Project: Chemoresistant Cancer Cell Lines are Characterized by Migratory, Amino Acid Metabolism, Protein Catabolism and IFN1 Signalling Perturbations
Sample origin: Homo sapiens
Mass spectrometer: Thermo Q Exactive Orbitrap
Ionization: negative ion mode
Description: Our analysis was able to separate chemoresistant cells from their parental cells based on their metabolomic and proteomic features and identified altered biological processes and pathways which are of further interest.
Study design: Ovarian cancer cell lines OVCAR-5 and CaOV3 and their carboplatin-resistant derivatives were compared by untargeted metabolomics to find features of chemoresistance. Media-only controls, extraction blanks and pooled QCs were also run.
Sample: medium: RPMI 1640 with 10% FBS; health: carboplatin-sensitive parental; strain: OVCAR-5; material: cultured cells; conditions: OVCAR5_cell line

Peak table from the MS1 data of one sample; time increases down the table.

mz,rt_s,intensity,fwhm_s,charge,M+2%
286.916,976,5.7e5,13,-,-
355.384,976,4.0e5,10,-,-
683.815,976,7.3e5,16,-,-
225.919,976,6.8e5,23,-,-
560.315,976,6.4e5,17,-,-
897.706,976,6.3e5,10,-,-
743.796,976,5.3e5,14,-,-
330.859,976,5.2e5,10,-,-
145.014,977,2.2e6,10,-,-
294.937,977,6.3e5,21,-,-
535.859,977,4.7e5,12,-,-
739.496,977,3.6e5,18,-,-
758.772,978,7.9e5,8,-,-
527.340,978,5.7e5,14,-,-
548.826,978,4.9e5,16,-,-
268.909,978,4.8e5,25,-,-
362.890,978,4.1e5,19,-,-
202.153,978,3.8e5,8,-,-
652.786,979,6.9e5,5,-,-
769.769,979,6.6e5,14,-,-
613.297,979,5.9e5,10,-,-
780.757,979,4.2e5,6,-,-
380.889,979,4.0e5,28,-,-
580.315,979,3.4e5,5,-,-
334.918,980,1.0e6,25,-,-
228.907,980,8.5e5,13,-,-
188.956,980,7.4e5,29,-,-
390.378,980,6.1e5,16,-,-
654.786,981,1.6e6,14,-,-
188.953,981,5.3e5,16,-,-
334.928,981,4.9e5,7,-,-
648.820,981,3.8e5,6,-,-
253.958,981,3.0e5,13,-,-
736.798,982,7.7e5,9,-,-
112.985,982,3.6e5,10,-,-
931.690,983,5.4e5,18,-,-
714.815,983,3.9e5,19,-,-
101.024,983,3.5e5,5,-,-
844.725,985,6.9e5,14,-,-
168.991,985,3.4e5,7,-,-
399.664,986,2.4e5,5,-,-
719.762,987,3.7e5,5,-,-
251.960,987,3.1e5,8,-,-
432.870,987,3.0e5,9,-,-
260.023,989,5.9e5,15,-,-
228.894,989,4.0e5,18,-,-
100.996,990,3.5e5,22,-,-
95.980,991,2.9e5,16,-,-
202.153,992,5.0e5,604,-,-
337.395,992,2.7e5,5,-,-
547.826,993,2.3e5,8,-,-
105.936,994,2.0e6,285,-,-
671.010,994,4.9e5,15,-,-
383.895,994,4.7e5,13,-,-
714.974,994,4.1e5,14,-,-
707.771,994,3.6e5,5,-,-
420.957,995,5.9e5,14,-,-
350.910,995,3.8e5,11,-,-
188.906,995,3.7e5,14,-,-
180.813,995,3.1e5,39,-,-
188.967,995,3.1e5,13,-,-
438.865,995,2.3e5,6,-,-
300.952,995,5.3e5,14,-,-
162.974,995,3.8e5,6,-,-
378.965,995,3.7e5,11,-,-
406.916,995,3.1e5,10,-,-
163.994,995,3.0e5,16,-,-
249.782,995,2.4e5,5,-,-
431.947,995,2.3e5,10,-,-
154.996,996,1.5e6,10,-,-
194.988,996,1.1e6,10,-,-
260.960,996,9.8e5,9,-,-
330.913,996,5.0e5,7,-,-
462.948,996,5.0e5,9,-,-
366.924,996,4.0e5,15,-,-
472.888,996,3.5e5,7,-,-
321.843,996,3.0e5,5,-,-
221.811,996,2.5e5,14,-,-
609.010,997,1.1e6,15,-,-
566.050,997,6.3e5,14,-,-
230.912,997,6.1e5,11,-,-
232.910,997,5.7e5,9,-,-
409.966,997,5.2e5,10,-,-
136.985,997,3.0e5,15,-,-
504.939,997,2.8e5,5,-,-
451.956,997,2.8e5,8,-,-
630.992,998,6.4e5,15,-,-
219.175,998,3.8e5,7,-,-
118.897,999,2.2e6,276,-,-
282.020,999,1.3e6,15,-,-
473.939,999,3.4e5,11,-,-
587.028,1000,2.1e6,14,1,-
289.115,1001,3.5e5,12,-,-
224.904,1001,2.6e5,9,-,-
381.699,1002,1.5e6,182,-,-
405.659,1003,5.3e5,54,-,-
100.973,1003,2.9e5,21,-,-
176.817,1003,2.8e5,53,-,-
283.801,1005,2.9e5,78,-,-
305.763,1005,4.3e5,58,-,-
